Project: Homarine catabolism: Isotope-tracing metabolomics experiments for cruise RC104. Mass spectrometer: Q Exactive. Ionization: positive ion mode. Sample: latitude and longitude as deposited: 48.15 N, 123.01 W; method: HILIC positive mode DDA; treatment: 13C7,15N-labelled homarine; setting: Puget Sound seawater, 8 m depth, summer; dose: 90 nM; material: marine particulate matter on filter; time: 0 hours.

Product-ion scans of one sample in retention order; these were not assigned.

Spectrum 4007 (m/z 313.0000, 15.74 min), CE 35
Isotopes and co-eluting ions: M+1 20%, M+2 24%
70.068, 131 | 70.071, 127 | 91.055, 1000 | 92.991, 120 | 134.999, 250 | 149.023, 500 | 153.010, 288 | 158.015, 559 | 176.025, 773 | 181.031, 230 | 182.886, 100 | 193.133, 130 | 199.041, 250 | 204.096, 111 | 220.869, 448 | 271.929, 166 | 286.847, 109 | 286.906, 228 | 289.926, 234 | 289.941, 236 | 304.917, 319 | 307.939, 225 | 308.081, 97 | 309.113, 111

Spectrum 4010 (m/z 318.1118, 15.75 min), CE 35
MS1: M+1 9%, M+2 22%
201.007, 89 | 219.017, 82 | 230.033, 141 | 248.044, 423 | 254.033, 246 | 268.048, 71 | 270.064, 198 | 272.044, 182 | 272.080, 172 | 286.059, 60 | 288.076, 106 | 289.924, 97 | 290.090, 826 | 294.928, 59 | 295.096, 729 | 301.996, 42 | 312.904, 42 | 313.107, 1000 | 318.112, 151

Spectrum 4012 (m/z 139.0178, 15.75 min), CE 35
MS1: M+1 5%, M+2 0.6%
56.966, 1000 | 73.098, 69 | 97.992, 132 | 116.002, 180 | 134.013, 170

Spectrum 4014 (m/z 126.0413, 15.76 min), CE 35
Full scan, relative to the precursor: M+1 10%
69.965, 82 | 85.051, 152 | 90.971, 94 | 99.115, 120 | 101.026, 734 | 102.022, 1000 | 103.019, 146 | 103.026, 868 | 119.036, 483 | 120.014, 112 | 120.033, 604 | 121.015, 570 | 121.036, 698

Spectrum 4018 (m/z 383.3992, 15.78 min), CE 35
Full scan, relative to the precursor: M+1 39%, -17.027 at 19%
70.063, 289 | 73.033, 308 | 193.133, 255 | 198.146, 266 | 248.948, 438 | 264.926, 339 | 266.958, 1000 | 267.958, 299 | 275.067, 263 | 282.935, 357 | 290.924, 445 | 308.935, 352

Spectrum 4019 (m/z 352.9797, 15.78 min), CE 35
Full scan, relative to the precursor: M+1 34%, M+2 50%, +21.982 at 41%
95.952, 153 | 181.001, 144 | 192.989, 913 | 211.000, 819 | 216.006, 1000 | 216.179, 652 | 216.192, 638 | 234.016, 435 | 239.022, 250 | 250.933, 146 | 276.837, 151 | 326.886, 214

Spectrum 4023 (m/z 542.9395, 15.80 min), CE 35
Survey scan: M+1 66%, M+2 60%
59.073, 503 | 70.030, 476 | 98.085, 390 | 100.049, 336 | 112.102, 379 | 117.945, 359 | 136.904, 454 | 209.231, 429 | 221.063, 1000 | 273.998, 442 | 291.960, 943 | 316.005, 375 | 428.381, 429 | 431.527, 401 | 452.525, 422

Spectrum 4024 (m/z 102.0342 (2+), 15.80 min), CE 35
56.966, 378 | 58.066, 61 | 58.505, 44 | 60.958, 1000 | 67.511, 143 | 74.061, 158 | 74.097, 125 | 76.516, 152 | 79.019, 390 | 88.024, 310 | 90.526, 87 | 97.008, 164

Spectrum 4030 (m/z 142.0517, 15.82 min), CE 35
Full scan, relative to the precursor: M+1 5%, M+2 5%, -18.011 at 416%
80.011, 82 | 106.048, 91 | 121.110, 85 | 136.996, 1000 | 137.002, 133

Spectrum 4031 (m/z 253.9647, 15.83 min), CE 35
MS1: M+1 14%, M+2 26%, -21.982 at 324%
117.126, 41 | 212.938, 956 | 214.227, 495 | 230.949, 1000 | 237.221, 49 | 248.947, 427 | 253.965, 185

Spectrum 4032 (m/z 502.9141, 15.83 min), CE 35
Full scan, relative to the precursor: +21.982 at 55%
52.936, 400 | 70.043, 362 | 91.995, 332 | 101.932, 394 | 123.111, 402 | 213.189, 450 | 251.980, 1000 | 272.962, 410 | 303.012, 446 | 370.440, 388 | 460.475, 413

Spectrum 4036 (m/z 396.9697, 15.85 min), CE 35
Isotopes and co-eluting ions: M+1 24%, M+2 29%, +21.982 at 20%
61.977, 272 | 68.992, 279 | 69.988, 284 | 70.017, 281 | 72.980, 278 | 72.990, 288 | 73.054, 321 | 125.899, 237 | 165.901, 287 | 186.108, 282 | 192.990, 642 | 216.006, 1000 | 234.016, 546 | 305.681, 320 | 370.753, 306 | 370.896, 436

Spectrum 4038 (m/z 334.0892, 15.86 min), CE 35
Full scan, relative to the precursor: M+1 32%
62.092, 53 | 86.063, 51 | 226.908, 50 | 246.010, 54 | 279.226, 47 | 286.043, 65 | 288.057, 1000 | 306.068, 802 | 311.074, 120 | 328.904, 132

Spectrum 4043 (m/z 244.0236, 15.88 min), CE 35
82.014, 45 | 100.025, 330 | 118.035, 305 | 179.981, 491 | 197.992, 1000 | 202.997, 259 | 215.073, 430 | 215.956, 270 | 221.008, 181 | 226.180, 110 | 233.967, 259 | 238.935, 107 | 238.972, 230

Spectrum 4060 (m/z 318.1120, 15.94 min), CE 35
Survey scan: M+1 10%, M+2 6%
128.056, 45 | 201.007, 86 | 219.017, 90 | 230.033, 131 | 248.044, 460 | 254.033, 216 | 268.049, 67 | 270.064, 207 | 272.044, 146 | 272.080, 169 | 286.059, 84 | 288.075, 156 | 289.925, 74 | 290.091, 752 | 294.928, 48 | 295.096, 728 | 313.107, 1000 | 318.113, 122

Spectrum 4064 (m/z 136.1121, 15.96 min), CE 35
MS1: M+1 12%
121.089, 15 | 136.112, 1000

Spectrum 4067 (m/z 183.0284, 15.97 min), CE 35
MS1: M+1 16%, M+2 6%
110.072, 47 | 136.996, 782 | 154.010, 47 | 155.007, 1000 | 160.012, 288 | 178.023, 473

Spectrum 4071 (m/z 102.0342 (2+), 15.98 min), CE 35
56.966, 383 | 58.066, 69 | 60.958, 1000 | 67.204, 44 | 67.511, 124 | 74.061, 202 | 74.097, 100 | 76.516, 78 | 78.969, 40 | 79.019, 487 | 88.024, 352 | 90.526, 55 | 97.008, 186 | 120.024, 46 | 120.033, 51

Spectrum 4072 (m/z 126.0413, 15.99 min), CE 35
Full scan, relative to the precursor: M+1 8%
72.995, 84 | 73.018, 107 | 73.057, 88 | 85.052, 180 | 94.119, 125 | 100.025, 95 | 101.026, 520 | 102.022, 1000 | 103.019, 127 | 103.025, 598 | 118.035, 111 | 119.036, 517 | 120.015, 174 | 120.033, 759 | 121.015, 547 | 121.036, 476

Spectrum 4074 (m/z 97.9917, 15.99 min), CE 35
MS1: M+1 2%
56.966, 1000

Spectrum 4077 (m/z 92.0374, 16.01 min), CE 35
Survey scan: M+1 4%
52.019, 1000 | 61.933, 95 | 65.027, 155 | 73.038, 141 | 73.087, 111 | 92.037, 89

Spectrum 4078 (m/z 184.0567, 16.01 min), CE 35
60.958, 48 | 73.080, 42 | 83.087, 41 | 86.097, 62 | 100.025, 54 | 114.837, 43 | 117.051, 289 | 118.035, 191 | 119.988, 167 | 120.033, 41 | 135.061, 198 | 136.046, 139 | 136.997, 297 | 137.971, 53 | 137.998, 942 | 143.030, 125 | 154.011, 94 | 155.007, 364 | 155.981, 59 | 156.008, 1000 | 160.012, 59 | 161.013, 336 | 161.041, 416 | 161.059, 57 | 178.023, 121 | 179.024, 429 | 179.052, 126

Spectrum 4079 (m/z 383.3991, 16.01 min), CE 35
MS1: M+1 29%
53.906, 234 | 67.060, 239 | 244.096, 305 | 248.947, 578 | 258.839, 268 | 266.957, 1000 | 267.958, 452 | 289.928, 212 | 290.924, 303 | 301.978, 277 | 307.936, 323 | 308.934, 460 | 355.432, 224

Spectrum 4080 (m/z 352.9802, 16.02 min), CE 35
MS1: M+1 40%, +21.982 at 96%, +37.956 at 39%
51.943, 169 | 66.012, 162 | 102.028, 154 | 177.956, 181 | 192.990, 1000 | 211.000, 778 | 216.006, 799 | 219.097, 172 | 226.902, 204 | 229.278, 163 | 234.016, 722 | 239.021, 365 | 319.998, 203 | 326.886, 391

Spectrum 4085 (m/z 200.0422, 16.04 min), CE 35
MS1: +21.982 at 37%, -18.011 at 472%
57.015, 90 | 57.071, 142 | 132.966, 149 | 134.012, 145 | 134.963, 129 | 134.999, 143 | 136.000, 452 | 150.977, 483 | 152.974, 291 | 153.010, 138 | 153.973, 134 | 154.010, 512 | 159.016, 545 | 176.951, 170 | 177.026, 1000 | 194.924, 169 | 194.987, 572

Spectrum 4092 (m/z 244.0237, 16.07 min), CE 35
50.984, 50 | 62.061, 51 | 100.025, 472 | 109.015, 54 | 118.035, 349 | 131.085, 58 | 179.981, 384 | 190.838, 61 | 196.984, 60 | 197.992, 1000 | 202.997, 126 | 214.955, 101 | 214.995, 61 | 215.956, 185 | 221.008, 158 | 226.180, 106 | 226.883, 76 | 233.967, 303 | 238.935, 171 | 238.972, 215

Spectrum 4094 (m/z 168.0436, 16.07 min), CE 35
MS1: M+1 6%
84.012, 95 | 102.022, 854 | 120.033, 638 | 122.012, 261 | 125.038, 59 | 140.004, 41 | 140.022, 176 | 143.048, 64 | 145.028, 1000 | 163.020, 86 | 163.038, 339 | 168.044, 130

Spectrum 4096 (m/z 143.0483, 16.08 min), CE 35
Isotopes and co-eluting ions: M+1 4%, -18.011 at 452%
60.959, 394 | 69.975, 157 | 73.052, 151 | 75.984, 137 | 91.985, 161 | 95.050, 320 | 95.969, 166 | 114.116, 352 | 118.035, 466 | 119.988, 183 | 120.024, 775 | 136.046, 394 | 137.998, 1000

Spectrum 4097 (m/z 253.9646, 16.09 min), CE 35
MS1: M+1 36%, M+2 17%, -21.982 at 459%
212.938, 892 | 230.949, 1000 | 248.947, 364 | 253.964, 149

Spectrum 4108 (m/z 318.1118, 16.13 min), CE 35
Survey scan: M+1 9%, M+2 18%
201.007, 61 | 219.017, 109 | 219.085, 85 | 230.033, 92 | 248.044, 430 | 254.033, 184 | 268.049, 94 | 270.064, 204 | 272.043, 167 | 272.080, 149 | 286.060, 52 | 288.075, 146 | 289.925, 56 | 290.090, 739 | 294.929, 55 | 295.096, 638 | 313.106, 1000 | 318.112, 130

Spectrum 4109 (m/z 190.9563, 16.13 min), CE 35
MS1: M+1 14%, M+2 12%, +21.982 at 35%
60.941, 41 | 70.092, 39 | 116.105, 42 | 117.074, 93 | 190.956, 1000

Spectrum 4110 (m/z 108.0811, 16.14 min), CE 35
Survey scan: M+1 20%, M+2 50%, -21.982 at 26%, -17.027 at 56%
62.051, 18 | 83.885, 17 | 96.967, 22 | 108.081, 1000

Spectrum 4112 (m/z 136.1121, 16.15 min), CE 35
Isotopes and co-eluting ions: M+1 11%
121.089, 24 | 136.112, 1000

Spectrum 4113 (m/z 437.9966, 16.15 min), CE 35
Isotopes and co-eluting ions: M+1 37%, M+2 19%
62.028, 193 | 73.011, 229 | 86.040, 213 | 89.060, 196 | 115.130, 215 | 218.749, 1000 | 251.980, 273 | 273.963, 239 | 274.959, 863 | 433.231, 227

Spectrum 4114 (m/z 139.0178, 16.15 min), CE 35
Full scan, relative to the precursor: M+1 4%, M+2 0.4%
56.966, 1000 | 57.005, 105 | 72.982, 90 | 97.992, 188 | 116.002, 149 | 134.013, 179

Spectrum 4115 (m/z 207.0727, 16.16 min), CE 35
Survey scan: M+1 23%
59.976, 143 | 100.025, 315 | 118.035, 324 | 120.919, 172 | 125.134, 162 | 143.030, 1000 | 161.041, 393 | 198.971, 218

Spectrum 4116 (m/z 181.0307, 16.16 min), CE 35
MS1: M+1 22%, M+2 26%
116.989, 50 | 134.999, 860 | 153.009, 1000 | 158.015, 342 | 176.025, 495

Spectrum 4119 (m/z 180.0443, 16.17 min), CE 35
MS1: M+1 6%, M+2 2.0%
56.966, 479 | 97.992, 213 | 116.002, 482 | 134.013, 1000 | 134.999, 147 | 152.023, 253 | 153.010, 183 | 156.981, 60 | 157.028, 94 | 158.015, 50 | 174.992, 161 | 176.025, 68

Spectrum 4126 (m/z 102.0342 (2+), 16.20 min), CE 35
56.050, 45 | 56.966, 367 | 58.066, 64 | 58.505, 58 | 59.061, 65 | 60.958, 1000 | 67.511, 153 | 74.061, 175 | 74.097, 123 | 76.516, 96 | 79.019, 489 | 88.024, 350 | 90.526, 64 | 95.661, 42 | 97.008, 202 | 120.024, 46

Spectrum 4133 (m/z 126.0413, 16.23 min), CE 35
70.090, 95 | 101.025, 742 | 102.022, 1000 | 103.020, 151 | 103.026, 573 | 119.036, 674 | 120.014, 146 | 120.033, 735 | 121.015, 580 | 121.036, 558
